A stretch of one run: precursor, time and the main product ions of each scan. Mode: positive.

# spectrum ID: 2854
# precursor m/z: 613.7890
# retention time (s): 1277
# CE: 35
n|Peak m/z|Rel. Int. %
1|489.819|82
2|578.707|100

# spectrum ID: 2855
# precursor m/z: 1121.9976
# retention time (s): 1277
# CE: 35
n|Peak m/z|Rel. Int. %
1|655.033|1
2|666.070|4
3|666.838|3
4|678.219|3
5|758.408|1
6|766.256|4
7|778.059|7
8|779.070|3
9|790.047|11
10|870.035|3
11|878.004|29
12|879.208|4
13|890.058|28
14|891.164|9
15|908.001|3
16|990.095|100
17|991.077|6
18|1007.942|2

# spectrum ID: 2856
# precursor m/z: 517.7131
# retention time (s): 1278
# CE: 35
n|Peak m/z|Rel. Int. %
1|458.115|100
2|499.068|67

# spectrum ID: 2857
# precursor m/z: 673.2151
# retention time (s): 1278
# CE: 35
n|Peak m/z|Rel. Int. %
1|418.483|76
2|455.018|30
3|515.303|71
4|556.486|100
5|654.658|94
6|656.760|22

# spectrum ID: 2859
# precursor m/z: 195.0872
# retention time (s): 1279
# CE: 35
n|Peak m/z|Rel. Int. %
1|106.989|1
2|109.951|2
3|118.917|1
4|133.008|3
5|138.055|100
6|148.890|1
7|151.065|3
8|153.903|3
9|177.009|7

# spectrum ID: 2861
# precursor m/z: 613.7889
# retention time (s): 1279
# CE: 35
n|Peak m/z|Rel. Int. %
1|531.267|29
2|545.482|29
3|552.846|32
4|570.225|47
5|572.838|15
6|595.508|84
7|604.638|93
8|605.423|100

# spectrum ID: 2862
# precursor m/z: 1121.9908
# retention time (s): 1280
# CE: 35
n|Peak m/z|Rel. Int. %
1|566.720|2
2|666.589|5
3|678.343|6
4|758.054|3
5|759.268|4
6|766.242|10
7|767.015|5
8|778.222|8
9|779.246|4
10|790.280|3
11|858.312|3
12|878.089|9
13|890.105|37
14|891.402|5
15|969.961|5
16|971.296|3
17|990.116|100
18|991.285|18

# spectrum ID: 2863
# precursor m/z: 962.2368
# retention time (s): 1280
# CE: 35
n|Peak m/z|Rel. Int. %
1|269.614|13
2|474.179|70
3|884.261|37
4|944.199|100

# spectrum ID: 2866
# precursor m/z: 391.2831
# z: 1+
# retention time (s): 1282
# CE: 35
n|Peak m/z|Rel. Int. %
1|148.934|100
2|150.032|8
3|167.064|11
4|208.092|24
5|261.710|25
6|279.005|18
7|279.914|25
8|338.891|14
9|350.820|8
10|355.961|9
11|369.021|12
12|377.190|21

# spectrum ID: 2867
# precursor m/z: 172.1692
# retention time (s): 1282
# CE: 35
n|Peak m/z|Rel. Int. %
1|130.839|100
2|143.924|4
3|148.837|3

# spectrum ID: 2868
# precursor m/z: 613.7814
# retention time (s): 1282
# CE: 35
n|Peak m/z|Rel. Int. %
1|338.977|54
2|568.902|19
3|571.780|22
4|575.919|12
5|584.359|24
6|593.491|19
7|596.422|87
8|600.221|100

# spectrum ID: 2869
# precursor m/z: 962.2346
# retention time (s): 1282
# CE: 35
n|Peak m/z|Rel. Int. %
1|865.577|66
2|929.568|100

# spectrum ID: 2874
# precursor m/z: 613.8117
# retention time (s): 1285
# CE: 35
n|Peak m/z|Rel. Int. %
1|259.471|68
2|595.281|100

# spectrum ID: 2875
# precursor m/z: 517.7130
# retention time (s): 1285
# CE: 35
n|Peak m/z|Rel. Int. %
1|196.026|55
2|199.009|45
3|220.858|31
4|421.285|56
5|423.914|33
6|457.322|59
7|499.470|100

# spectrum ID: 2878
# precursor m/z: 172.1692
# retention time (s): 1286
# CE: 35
n|Peak m/z|Rel. Int. %
1|60.036|1
2|115.891|2
3|125.969|6
4|130.897|100
5|144.027|3
6|148.965|2
7|154.068|29
8|155.092|5

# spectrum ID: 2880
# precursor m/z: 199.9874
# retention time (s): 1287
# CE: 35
n|Peak m/z|Rel. Int. %
1|111.975|1
2|158.873|100
3|182.010|3

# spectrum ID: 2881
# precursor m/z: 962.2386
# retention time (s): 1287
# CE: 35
n|Peak m/z|Rel. Int. %
1|569.880|100
2|944.639|56

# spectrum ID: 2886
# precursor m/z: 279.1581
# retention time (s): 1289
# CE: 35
n|Peak m/z|Rel. Int. %
1|149.032|11
2|160.114|1
3|166.972|25
4|186.185|1
5|204.796|100
6|207.834|1
7|229.197|2
8|243.291|1
9|251.100|5
10|252.099|3

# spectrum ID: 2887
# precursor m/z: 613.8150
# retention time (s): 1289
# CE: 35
n|Peak m/z|Rel. Int. %
1|481.689|29
2|502.723|22
3|509.055|17
4|569.079|100
5|596.074|41

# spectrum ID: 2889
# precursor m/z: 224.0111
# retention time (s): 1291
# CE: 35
n|Peak m/z|Rel. Int. %
1|111.084|1
2|152.174|7
3|174.929|1
4|177.929|4
5|182.972|100
6|196.190|2
7|203.989|19
8|205.264|3
9|206.214|8
10|207.142|43
11|208.001|7

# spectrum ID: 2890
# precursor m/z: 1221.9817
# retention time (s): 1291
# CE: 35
n|Peak m/z|Rel. Int. %
1|555.266|5
2|745.810|6
3|766.941|5
4|768.061|3
5|778.113|14
6|866.327|3
7|867.118|4
8|878.376|16
9|890.002|7
10|978.151|13
11|979.090|4
12|990.286|38
13|991.242|12
14|1070.175|12
15|1090.026|100
16|1090.898|12
17|1130.974|3
18|1179.797|10

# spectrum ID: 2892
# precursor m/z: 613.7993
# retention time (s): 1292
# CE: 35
n|Peak m/z|Rel. Int. %
1|356.191|30
2|374.210|19
3|458.954|20
4|534.583|18
5|568.276|32
6|575.806|100
7|577.747|77
8|590.669|35
9|595.332|75
10|601.261|59

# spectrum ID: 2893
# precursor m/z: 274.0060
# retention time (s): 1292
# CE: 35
n|Peak m/z|Rel. Int. %
1|135.131|19
2|148.973|45
3|161.029|100
4|214.099|69
5|226.216|28
6|228.232|34
7|229.049|54
8|233.136|49
9|255.973|21
10|259.981|33
11|274.005|90

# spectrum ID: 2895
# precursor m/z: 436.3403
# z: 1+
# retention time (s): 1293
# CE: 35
n|Peak m/z|Rel. Int. %
1|258.206|1
2|278.872|4
3|390.987|100
4|394.910|4
5|395.851|2

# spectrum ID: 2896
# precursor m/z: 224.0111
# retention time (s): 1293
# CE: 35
n|Peak m/z|Rel. Int. %
1|177.989|7
2|182.915|100
3|193.141|1
4|197.108|5
5|200.824|11
6|205.929|3
7|207.022|19
8|208.069|7
9|209.986|2

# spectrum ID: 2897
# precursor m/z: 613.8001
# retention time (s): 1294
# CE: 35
n|Peak m/z|Rel. Int. %
1|446.183|28
2|466.223|19
3|567.385|23
4|573.119|100
5|605.416|97

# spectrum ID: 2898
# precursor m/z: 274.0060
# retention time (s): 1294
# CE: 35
n|Peak m/z|Rel. Int. %
1|138.026|26
2|202.969|39
3|211.898|31
4|229.082|27
5|232.022|14
6|232.921|53
7|238.981|19
8|256.226|100
9|256.945|17

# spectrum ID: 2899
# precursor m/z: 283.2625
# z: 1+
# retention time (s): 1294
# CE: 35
n|Peak m/z|Rel. Int. %
1|94.968|11
2|109.135|4
3|135.043|11
4|149.102|6
5|150.967|3
6|163.111|11
7|177.196|12
8|187.101|7
9|191.185|4
10|194.950|3
11|199.159|9
12|219.202|4
13|225.043|6
14|227.208|9
15|241.169|22
16|241.838|11
17|247.071|37
18|265.238|100

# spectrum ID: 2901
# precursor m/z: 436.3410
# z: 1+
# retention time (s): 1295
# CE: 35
n|Peak m/z|Rel. Int. %
1|148.964|3
2|279.135|3
3|359.817|2
4|390.000|5
5|391.073|100
6|392.860|2
7|394.997|4
8|417.999|4

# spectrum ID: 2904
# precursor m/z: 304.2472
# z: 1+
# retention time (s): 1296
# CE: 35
n|Peak m/z|Rel. Int. %
1|179.021|7
2|202.247|3
3|245.220|2
4|254.877|2
5|258.095|3
6|258.912|20
7|262.829|94
8|263.814|29
9|275.890|6
10|281.949|2
11|286.269|34
12|286.979|100
13|295.155|14

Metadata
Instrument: LTQ-FT (Thermo Fisher Scientific)
Run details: a blank or control run
Title: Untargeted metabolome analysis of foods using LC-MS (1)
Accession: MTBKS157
